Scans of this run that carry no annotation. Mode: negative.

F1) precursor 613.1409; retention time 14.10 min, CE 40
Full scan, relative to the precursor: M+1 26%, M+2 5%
62.0176[26], 307.0780[27], 401.7824[30], 613.1440[100]

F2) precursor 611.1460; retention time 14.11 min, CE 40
53.0421[9], 72.9677[8], 105.9091[8], 214.7838[48], 214.8102[100], 611.1453[15]

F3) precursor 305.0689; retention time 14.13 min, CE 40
52.7389[6], 52.7971[6], 53.6282[5], 58.8160[5], 63.0295[6], 91.6020[5], 119.5001[6], 214.8008[100]

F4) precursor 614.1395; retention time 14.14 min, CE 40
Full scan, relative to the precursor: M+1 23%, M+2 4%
95.9713[11], 117.9984[10], 181.8258[10], 186.9966[14], 201.9904[11], 208.0367[10], 214.7816[100], 214.8080[80], 614.1387[12]

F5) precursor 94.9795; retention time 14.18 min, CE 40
76.9689[100], 77.3587[2], 94.9795[47]

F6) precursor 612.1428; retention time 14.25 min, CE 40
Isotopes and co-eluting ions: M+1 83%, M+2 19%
100.0745[7], 133.8888[6], 214.8063[100], 214.8325[20], 226.2686[10], 612.1520[10]

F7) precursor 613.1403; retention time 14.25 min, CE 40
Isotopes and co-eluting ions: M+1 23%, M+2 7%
157.1235[42], 226.2694[61], 279.3362[47], 461.7931[45], 523.8104[45], 613.1379[100]

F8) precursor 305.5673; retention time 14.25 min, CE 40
71.9887[83], 157.1288[100], 171.8195[81], 219.0636[79]

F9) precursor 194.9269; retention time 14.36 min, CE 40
88.3878[7], 96.9590[100], 103.5384[5], 150.2668[6], 157.1298[6]

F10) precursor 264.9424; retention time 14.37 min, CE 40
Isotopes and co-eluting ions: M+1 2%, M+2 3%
51.3078[28], 56.1185[23], 66.4111[22], 71.7821[24], 114.6138[23], 133.8853[29], 164.2631[27], 218.0742[58], 218.1000[100]

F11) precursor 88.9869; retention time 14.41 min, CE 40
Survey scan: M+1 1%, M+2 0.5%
51.7015[100], 51.8313[70], 53.1740[82], 70.2172[71], 73.8728[74]

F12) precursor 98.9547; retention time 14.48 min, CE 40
62.6776[7], 81.9521[16], 98.9549[100]

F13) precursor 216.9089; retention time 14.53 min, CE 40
96.9586[100], 100.5686[16], 118.4633[15], 124.0558[16]

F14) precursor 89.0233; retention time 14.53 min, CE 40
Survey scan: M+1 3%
50.0794[74], 54.9830[72], 89.0232[100]

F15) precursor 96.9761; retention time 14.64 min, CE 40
64.0708[4], 73.0925[3], 78.9578[17], 79.9563[100]

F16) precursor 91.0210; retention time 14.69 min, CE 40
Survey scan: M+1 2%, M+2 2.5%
59.9662[16], 62.0832[9], 62.9759[9], 70.9134[9], 74.9896[100], 75.9613[15]

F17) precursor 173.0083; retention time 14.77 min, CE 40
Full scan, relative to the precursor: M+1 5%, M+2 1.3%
85.0283[100], 89.0176[11], 111.0081[13], 129.0181[17], 138.8529[13], 154.9469[19]

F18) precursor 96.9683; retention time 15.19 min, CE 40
78.9579[100], 79.9562[31], 88.9551[3]

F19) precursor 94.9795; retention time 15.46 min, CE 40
76.9689[100], 94.9795[47]

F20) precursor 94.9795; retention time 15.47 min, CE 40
51.2958[3], 56.5655[3], 63.8333[3], 65.3367[3], 78.2916[3], 78.9579[100], 79.9561[24]

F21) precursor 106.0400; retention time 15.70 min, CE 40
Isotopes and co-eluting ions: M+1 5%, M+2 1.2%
51.3063[95], 62.2529[93], 78.3024[96], 88.2433[93], 92.0128[79], 94.9828[95], 106.0398[100]

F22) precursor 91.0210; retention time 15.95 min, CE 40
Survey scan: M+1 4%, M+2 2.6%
59.9662[23], 74.9897[100], 75.9613[8]

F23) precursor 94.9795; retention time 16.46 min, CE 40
51.8415[5], 69.0499[6], 78.2934[5], 78.9579[100], 79.9563[17]

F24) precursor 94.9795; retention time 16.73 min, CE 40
76.9689[100], 94.9795[45]

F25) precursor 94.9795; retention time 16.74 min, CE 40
52.3102[6], 78.9579[100], 79.9562[18], 86.5756[5]

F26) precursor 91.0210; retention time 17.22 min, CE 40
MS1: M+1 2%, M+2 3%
59.9662[21], 74.9895[100], 75.9612[20], 91.0208[10]

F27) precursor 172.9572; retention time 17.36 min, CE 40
89.9589[5], 133.8834[4], 154.9466[100], 172.9568[14]

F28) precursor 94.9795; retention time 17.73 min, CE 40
78.9579[100], 78.9659[16], 79.9566[16], 82.0452[7]

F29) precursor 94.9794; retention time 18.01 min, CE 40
76.9688[100], 94.9795[47]

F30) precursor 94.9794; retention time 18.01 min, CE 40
78.2930[9], 78.9579[100], 79.9559[9], 91.3910[9]

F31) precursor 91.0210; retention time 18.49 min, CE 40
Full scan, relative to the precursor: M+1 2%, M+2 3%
59.9661[15], 60.0075[8], 74.9896[100], 75.9611[10]

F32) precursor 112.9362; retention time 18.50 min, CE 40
68.9944[12], 79.9564[42], 90.0944[12], 112.9362[100]

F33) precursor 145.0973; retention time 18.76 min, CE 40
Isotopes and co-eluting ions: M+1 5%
51.3085[18], 52.4385[20], 65.3636[18], 87.6735[20], 133.8860[24], 145.0971[100]

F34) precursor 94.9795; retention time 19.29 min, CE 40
50.6991[2], 76.9689[100], 83.3104[2], 94.9795[49]

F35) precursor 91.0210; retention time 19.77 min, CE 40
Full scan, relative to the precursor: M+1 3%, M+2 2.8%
59.9662[24], 66.0035[8], 74.9896[100], 75.9612[12], 86.8871[8], 91.0208[14]

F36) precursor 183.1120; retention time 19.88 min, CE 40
79.7799[8], 104.8972[8], 115.4481[8], 138.0924[100]

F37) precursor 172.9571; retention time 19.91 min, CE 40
76.9691[8], 102.8676[5], 131.0812[12], 133.8883[5], 154.9464[100], 172.9571[20]

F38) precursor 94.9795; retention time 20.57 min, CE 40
76.9689[100], 94.9795[49]

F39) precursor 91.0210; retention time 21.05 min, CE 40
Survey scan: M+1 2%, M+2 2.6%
59.0126[7], 59.9661[18], 74.9895[100], 75.9609[13], 91.0210[11]

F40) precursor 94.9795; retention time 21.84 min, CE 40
76.9688[100], 94.9795[45]

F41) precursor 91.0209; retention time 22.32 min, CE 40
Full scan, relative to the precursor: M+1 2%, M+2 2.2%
59.9662[15], 74.9897[100], 75.9610[12], 91.0209[14]

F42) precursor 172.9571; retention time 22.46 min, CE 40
106.9941[6], 154.9466[100], 154.9595[17], 172.9570[22]

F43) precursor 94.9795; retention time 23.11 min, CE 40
76.9689[100], 94.9796[47]

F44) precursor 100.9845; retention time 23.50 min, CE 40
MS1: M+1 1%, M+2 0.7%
61.4858[92], 64.0110[100], 64.4942[89], 70.7912[95], 80.7663[93], 90.9122[96]

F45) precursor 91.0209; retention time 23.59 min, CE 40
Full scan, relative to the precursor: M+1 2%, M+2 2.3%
59.9660[25], 63.9539[6], 74.9896[100], 75.9611[13], 91.0208[14]

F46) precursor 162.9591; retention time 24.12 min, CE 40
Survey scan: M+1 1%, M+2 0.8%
56.9946[100], 114.8724[7], 122.9662[16], 133.8900[9], 140.9774[30], 157.1339[7]

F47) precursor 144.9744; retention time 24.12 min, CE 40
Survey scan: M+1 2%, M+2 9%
56.5671[100], 62.6796[87], 80.1705[83], 88.3871[96], 99.7591[95], 106.8251[89]

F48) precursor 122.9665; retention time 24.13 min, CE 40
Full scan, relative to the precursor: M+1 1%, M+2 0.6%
56.9946[81], 59.3034[28], 59.9841[100], 84.8027[28]

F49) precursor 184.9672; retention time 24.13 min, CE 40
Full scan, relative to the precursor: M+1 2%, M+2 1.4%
65.1354[65], 80.4205[91], 81.7921[78], 157.1308[100], 176.7140[82]

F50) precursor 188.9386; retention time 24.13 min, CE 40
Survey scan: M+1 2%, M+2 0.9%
56.9946[100], 59.9840[70], 157.1297[41], 158.0137[33], 188.9382[89]

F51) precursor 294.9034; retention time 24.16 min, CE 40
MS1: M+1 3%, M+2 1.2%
77.3579[22], 115.4440[22], 219.8101[100], 226.2650[32], 265.1531[21]

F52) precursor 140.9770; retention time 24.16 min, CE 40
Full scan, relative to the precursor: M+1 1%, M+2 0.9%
60.9368[47], 74.9927[100], 81.0203[64], 135.0318[51]

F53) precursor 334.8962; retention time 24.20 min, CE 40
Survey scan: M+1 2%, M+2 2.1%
124.0751[15], 143.0180[17], 194.9365[15], 216.0620[100], 216.0889[68], 276.8065[17], 294.6999[16]

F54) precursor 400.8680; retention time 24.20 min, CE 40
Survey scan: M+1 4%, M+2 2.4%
115.0934[34], 256.2373[36], 279.3259[37], 355.6932[32], 400.8672[100]

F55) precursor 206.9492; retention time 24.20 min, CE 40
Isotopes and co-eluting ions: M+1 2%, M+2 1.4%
51.3099[84], 52.2642[70], 52.7954[68], 57.2597[74], 58.0103[82], 58.6966[91], 67.4670[75], 75.4415[73], 76.8805[78], 90.8565[72], 98.4003[74], 206.9494[100]

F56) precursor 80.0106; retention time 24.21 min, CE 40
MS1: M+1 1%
59.4548[97], 60.9909[89], 65.1830[80], 69.1067[82], 69.8365[100], 75.5747[99]

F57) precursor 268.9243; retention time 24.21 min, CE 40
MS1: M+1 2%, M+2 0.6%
51.1127[17], 95.2878[16], 108.9116[16], 217.9604[100], 245.3560[21]

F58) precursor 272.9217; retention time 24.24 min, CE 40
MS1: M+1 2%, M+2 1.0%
62.6777[12], 64.1085[11], 73.8455[12], 129.5219[11], 147.3800[11], 186.9949[14], 216.6766[100]

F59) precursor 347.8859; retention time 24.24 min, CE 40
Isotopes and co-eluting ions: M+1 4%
51.3085[8], 55.9843[7], 61.5987[8], 62.2995[8], 99.8585[9], 104.1539[8], 115.4406[9], 203.6130[11], 215.7130[100], 221.6357[8]

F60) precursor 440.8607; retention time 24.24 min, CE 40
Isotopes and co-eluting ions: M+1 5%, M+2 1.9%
56.9945[23], 217.1759[100], 217.2015[53], 400.8683[44], 401.9046[24]

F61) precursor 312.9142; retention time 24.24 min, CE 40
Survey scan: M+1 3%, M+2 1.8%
108.9697[6], 128.8516[8], 186.9957[8], 215.2567[100], 226.2542[7]

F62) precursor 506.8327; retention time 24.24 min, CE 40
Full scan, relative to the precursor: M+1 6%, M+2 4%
56.9947[8], 144.1651[7], 215.2497[100], 226.2749[9], 228.2142[7], 400.8678[13], 506.8333[17]

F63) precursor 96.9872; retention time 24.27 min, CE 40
56.9351[10], 56.9946[100], 65.8859[11], 78.9581[13], 78.9655[14]

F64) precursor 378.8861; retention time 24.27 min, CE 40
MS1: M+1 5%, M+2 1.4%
54.0727[74], 65.0508[67], 157.1299[90], 187.0018[79], 226.2762[71], 236.7680[74], 279.3311[100]

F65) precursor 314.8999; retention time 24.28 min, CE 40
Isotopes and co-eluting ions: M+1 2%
117.2424[12], 118.3439[14], 127.3671[12], 217.1569[100], 303.6419[19]

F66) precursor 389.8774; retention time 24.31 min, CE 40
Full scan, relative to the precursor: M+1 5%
186.9959[28], 216.1822[100], 216.2093[97], 279.3373[24], 322.7228[22]

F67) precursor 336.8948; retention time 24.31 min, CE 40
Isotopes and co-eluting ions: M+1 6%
72.9953[12], 165.9478[15], 180.0866[11], 216.0714[100], 216.0968[27], 333.3801[14]

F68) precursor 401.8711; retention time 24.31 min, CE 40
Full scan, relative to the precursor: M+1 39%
56.5673[25], 57.2726[21], 68.2151[29], 82.3195[22], 100.5675[24], 140.2048[22], 145.0191[23], 157.1304[33], 219.8640[100], 353.5452[33]

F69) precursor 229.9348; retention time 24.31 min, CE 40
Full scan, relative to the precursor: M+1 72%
74.0630[34], 91.0551[34], 157.1339[41], 218.9513[100], 218.9759[79]

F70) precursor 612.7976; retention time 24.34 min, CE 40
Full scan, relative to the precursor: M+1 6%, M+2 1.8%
53.3402[7], 91.0430[6], 95.2088[6], 102.3709[6], 114.3789[7], 215.4130[100], 244.8030[7], 278.4263[8], 612.7971[20]

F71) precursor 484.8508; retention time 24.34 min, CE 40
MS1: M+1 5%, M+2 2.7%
76.8785[6], 131.1611[7], 179.1903[7], 215.0732[100]

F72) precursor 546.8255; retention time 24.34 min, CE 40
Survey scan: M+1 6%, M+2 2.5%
181.1368[12], 186.9999[17], 188.9389[17], 206.9500[16], 214.9954[100], 215.0219[75], 222.2557[14], 262.9316[12], 279.3362[17], 400.8666[13], 506.8269[16], 546.8280[66]

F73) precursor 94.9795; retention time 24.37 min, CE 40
61.0811[3], 63.0071[3], 76.9688[100], 94.9795[48]

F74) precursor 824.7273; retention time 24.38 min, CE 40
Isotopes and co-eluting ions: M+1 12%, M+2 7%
88.0107[77], 126.0840[78], 157.1318[90], 279.3479[92], 461.7703[94], 529.6625[87], 628.5175[89], 641.6241[100], 752.1609[88], 759.8122[80]

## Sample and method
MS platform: Thermo Q Exactive Orbitrap
Run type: medium control
Material: DMEM with 10% fetal bovine serum
Treatment: untreated
Run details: chromatography: HILIC; SeQuant ZIC-pHILIC 5um polymer, 150x2.1mm; group: NT
Project: Identifying a tryptophan derivative in hydrogen peroxide-treated cell culture medium
